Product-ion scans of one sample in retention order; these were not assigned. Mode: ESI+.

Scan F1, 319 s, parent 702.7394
87.043 15
89.059 39
102.067 29
117.090 11
124.080 35
133.085 100
144.076 22
146.093 22
155.099 18
166.090 28
168.107 16
177.112 56
188.103 23
199.124 14
210.116 14
221.136 27
232.128 12
265.163 10

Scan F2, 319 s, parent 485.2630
84.959 4
89.059 6
91.057 2
96.058 2
102.092 4
133.085 4
162.112 100
163.114 9
189.042 4
196.087 3
253.926 2
255.996 2
296.162 2
324.165 3
342.172 5
426.199 10
427.200 3
447.233 2

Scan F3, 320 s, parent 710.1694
87.043 11
89.059 43
102.067 30
124.080 43
133.085 100
144.076 18
146.093 35
155.098 17
166.089 24
168.105 12
177.112 81
188.105 18
199.125 18
210.116 18
221.139 19
232.130 14
254.141 11
265.165 10

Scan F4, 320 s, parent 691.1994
80.054 12
87.044 9
89.059 54
102.066 34
124.080 42
133.085 100
144.077 19
146.094 29
155.097 16
166.089 22
168.105 12
175.091 10
177.111 63
188.102 20
199.125 12
210.115 11
221.137 22
232.132 14

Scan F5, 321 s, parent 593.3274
87.044 6
89.059 33
102.067 19
124.080 16
133.085 43
144.076 13
146.094 10
155.098 6
166.089 10
168.106 6
177.111 23
180.101 27
188.102 8
221.137 7
303.170 100
304.174 22
468.248 16
591.325 6

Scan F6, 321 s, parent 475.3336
102.067 7
119.088 6
133.085 5
174.074 7
178.103 3
211.146 3
300.964 3
302.109 3
395.234 8
413.105 3
413.233 10
431.245 15
432.248 4
435.230 3
449.259 10
467.265 7
468.269 5
475.340 100

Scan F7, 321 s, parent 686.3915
87.044 11
89.059 50
102.067 23
124.080 34
133.085 100
144.076 29
146.093 33
155.098 14
166.089 23
168.107 11
175.093 9
177.112 66
188.103 25
190.122 12
210.117 18
221.137 19
232.130 16
254.143 15

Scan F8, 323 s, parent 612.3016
80.053 15
89.059 75
102.066 30
124.080 43
133.085 96
144.075 23
146.092 23
155.096 16
166.087 22
177.110 60
180.101 21
188.102 21
210.114 21
221.136 18
303.168 62
313.150 100
325.149 69
490.227 14

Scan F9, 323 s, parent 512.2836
73.028 12
89.058 43
102.066 17
124.079 24
133.084 38
144.074 13
166.086 11
177.111 15
180.101 59
221.137 13
303.168 100
304.168 16
316.142 68
329.113 31
347.125 69
365.136 52
366.141 15
449.254 11

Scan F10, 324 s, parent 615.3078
73.027 21
80.053 15
87.043 12
89.058 52
102.066 16
124.079 21
133.084 57
144.075 13
166.088 12
177.111 26
180.100 11
202.082 57
203.086 11
313.150 100
314.153 23
325.149 47
326.153 11
615.311 31

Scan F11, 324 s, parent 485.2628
103.038 4
162.111 100
163.114 11
324.160 7
342.168 3
426.192 11
427.192 3

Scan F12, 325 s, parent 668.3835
80.053 11
89.058 54
102.066 27
117.090 10
124.079 43
131.068 10
133.084 100
144.075 17
146.092 14
155.097 20
166.088 27
168.104 10
177.110 63
188.100 18
199.124 9
210.114 11
221.136 28
254.140 9

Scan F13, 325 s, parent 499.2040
58.040 5
89.058 11
124.079 10
133.084 14
136.922 5
137.061 7
142.937 100
144.067 6
144.933 5
157.100 6
160.946 6
174.071 9
177.119 5
180.098 6
193.981 5
207.049 6
218.097 5
221.139 6

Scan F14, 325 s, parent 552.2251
73.028 16
80.054 11
87.043 14
89.059 67
102.066 43
124.079 27
133.084 100
137.063 11
144.075 18
146.093 31
155.096 18
166.089 17
168.104 17
177.111 52
188.101 17
221.136 16
493.189 11
511.203 13

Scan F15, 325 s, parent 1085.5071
89.058 5
133.084 30
175.098 7
177.112 5
323.858 5
357.271 14
358.281 5
402.360 4
593.333 4
631.277 100
632.278 36
633.269 8
637.294 6
729.242 13
730.260 6

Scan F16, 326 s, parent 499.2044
89.059 15
102.067 6
124.080 5
131.064 7
133.086 12
142.938 100
144.939 10
174.073 6
177.111 6
196.084 6
210.114 4
221.123 4
226.100 4
249.114 5
251.086 5
281.129 5
341.089 4
447.231 5

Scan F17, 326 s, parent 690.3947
80.054 11
87.044 11
89.059 53
102.067 27
117.090 11
124.080 34
131.070 8
133.085 100
144.076 14
146.093 30
155.098 15
166.089 23
168.107 22
177.112 77
188.103 20
190.120 11
210.116 16
221.139 17

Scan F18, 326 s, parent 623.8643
73.028 3
80.053 3
87.044 2
89.059 13
102.067 7
124.080 5
133.086 13
144.075 5
146.094 4
177.111 5
395.225 3
413.234 4
477.989 4
493.193 5
511.201 3
540.007 10
558.015 3
622.028 100

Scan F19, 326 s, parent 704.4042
87.044 16
89.059 54
102.067 21
117.091 11
124.079 46
133.086 100
144.077 13
146.094 26
155.099 13
166.089 24
168.105 12
175.094 12
177.111 71
188.103 21
199.124 10
210.116 18
221.139 25
232.129 15

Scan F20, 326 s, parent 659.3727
73.028 12
80.054 11
87.043 11
89.059 57
102.067 42
124.079 46
133.085 100
144.076 24
146.093 33
155.098 22
166.089 22
168.106 18
177.112 59
188.102 16
199.126 13
210.116 14
221.138 32
232.129 18

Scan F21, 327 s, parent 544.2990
73.028 6
80.054 4
87.043 3
89.059 15
102.066 4
103.038 5
124.080 7
133.085 11
142.939 3
144.076 2
162.112 100
163.114 9
166.087 2
177.112 5
341.189 7
383.200 4
485.231 6
486.235 2

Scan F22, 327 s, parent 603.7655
73.028 15
80.053 17
87.043 17
89.059 59
102.066 49
124.080 37
133.085 100
144.076 29
146.093 25
155.099 13
166.090 32
168.104 18
175.095 11
177.112 66
188.101 22
210.117 15
221.138 15
232.127 16

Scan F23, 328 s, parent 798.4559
87.043 15
89.059 70
102.067 29
117.091 17
124.080 42
133.085 100
144.077 17
146.094 33
155.098 27
166.089 23
177.111 84
210.121 15
221.138 43
232.127 17
254.144 16
265.159 18
276.155 13
413.265 12

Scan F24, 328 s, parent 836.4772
89.059 32
102.066 25
113.059 13
124.081 31
133.085 100
146.093 19
155.097 18
166.089 16
168.106 29
177.111 80
188.102 20
193.111 11
199.124 15
210.117 31
221.139 35
243.152 18
331.172 10
353.201 11

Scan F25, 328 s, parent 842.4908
89.059 41
102.067 11
117.089 13
124.080 31
131.070 12
133.085 100
144.075 14
146.092 27
155.098 16
168.106 20
175.098 12
177.112 65
190.120 12
207.785 10
221.139 43
232.128 13
243.152 14
265.161 15

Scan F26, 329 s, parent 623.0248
87.043 13
89.059 50
102.067 30
124.080 35
133.085 100
144.076 28
146.093 28
155.099 21
166.089 36
168.106 13
177.111 59
188.102 19
210.114 17
221.138 17
232.127 12
254.142 12
511.202 16
623.031 85

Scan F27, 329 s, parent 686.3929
80.054 14
87.044 16
89.059 52
102.067 36
124.080 54
133.086 100
144.078 23
146.093 21
155.099 27
166.089 24
168.107 18
177.112 73
188.104 25
210.115 18
212.133 10
221.136 19
232.129 18
265.162 13

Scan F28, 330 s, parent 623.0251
73.027 16
80.054 19
87.044 13
89.059 84
102.067 43
124.080 43
133.085 100
144.077 28
146.094 28
155.099 22
166.090 23
168.107 14
177.111 57
188.102 22
210.115 13
221.137 18
540.003 14
623.032 96

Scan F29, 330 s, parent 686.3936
73.027 10
80.054 10
87.044 13
89.059 54
102.067 24
124.080 36
133.086 100
134.089 10
144.076 22
146.092 34
155.098 18
166.090 29
168.106 10
177.112 66
188.104 15
199.125 11
210.117 15
221.137 30

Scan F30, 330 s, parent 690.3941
80.053 16
89.059 45
102.067 33
124.080 33
131.068 12
133.085 100
144.077 33
146.092 31
155.099 18
166.088 32
177.112 47
188.103 19
190.118 12
199.124 16
210.117 30
221.139 24
232.128 12
254.141 15

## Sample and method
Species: Homo sapiens
Acquired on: maXis
Study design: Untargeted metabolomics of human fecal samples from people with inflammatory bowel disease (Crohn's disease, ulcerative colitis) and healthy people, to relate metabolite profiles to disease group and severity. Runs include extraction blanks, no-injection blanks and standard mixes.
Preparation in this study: Fecal extracts analysed by C18 reversed-phase UHPLC coupled to a high-resolution Q-Exactive mass spectrometer.
Sample: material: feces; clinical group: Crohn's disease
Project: IBD Severity Part 2 Human Samples
